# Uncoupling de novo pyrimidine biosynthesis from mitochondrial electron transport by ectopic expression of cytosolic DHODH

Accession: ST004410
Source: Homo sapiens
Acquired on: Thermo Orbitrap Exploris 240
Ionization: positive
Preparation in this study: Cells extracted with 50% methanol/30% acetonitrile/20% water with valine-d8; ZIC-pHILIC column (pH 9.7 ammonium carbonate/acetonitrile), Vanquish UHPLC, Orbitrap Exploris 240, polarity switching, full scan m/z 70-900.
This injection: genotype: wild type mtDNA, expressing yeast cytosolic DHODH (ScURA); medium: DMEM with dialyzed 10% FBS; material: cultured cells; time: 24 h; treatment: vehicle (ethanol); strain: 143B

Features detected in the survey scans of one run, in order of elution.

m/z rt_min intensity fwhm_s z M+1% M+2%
302.196 1.51 1.1e5 5 - - -
344.228 1.52 8.9e5 7 - - -
231.170 1.52 8.4e5 5 - - -
343.296 1.52 8.1e5 8 1 23 -
171.149 1.52 7.6e5 320 - - -
193.144 1.52 7.3e5 6 - - -
300.290 1.52 4.9e5 25 - - -
174.149 1.52 4.5e5 6 - - -
179.107 1.52 2.5e5 12 - - -
89.060 1.52 2.1e5 21 - - -
136.112 1.52 2.0e5 7 - - -
115.075 1.52 1.7e5 8 - - -
178.123 1.52 1.7e5 15 - - -
215.128 1.52 1.7e5 13 - - -
109.101 1.52 1.3e5 6 - - -
327.201 1.52 1.3e5 7 - - -
193.133 1.52 1.1e5 12 - - -
306.181 1.54 1.1e6 6 - - -
165.112 1.54 9.4e5 4 - - -
180.102 1.54 6.8e5 8 - - -
156.138 1.54 5.4e5 7 - - -
283.175 1.54 5.2e5 5 - - -
172.133 1.54 4.6e5 10 - - -
226.144 1.54 4.4e5 8 - - -
185.128 1.54 4.3e5 6 - - -
253.155 1.54 2.8e5 14 - - -
240.159 1.54 2.8e5 12 - - -
179.091 1.54 2.6e5 10 - - -
153.091 1.54 2.3e5 14 - - -
141.091 1.54 2.2e5 14 - - -
269.099 1.54 2.0e5 22 - - -
192.102 1.54 1.9e5 8 - - -
225.112 1.54 1.6e5 10 - - -
196.170 1.54 1.5e5 10 - - -
180.138 1.54 1.4e5 9 - - -
146.118 1.54 1.4e5 7 - - -
173.117 1.54 1.3e5 7 - - -
209.138 1.54 1.2e5 13 - - -
137.096 1.54 1.2e5 9 - - -
166.123 1.54 1.2e5 9 - - -
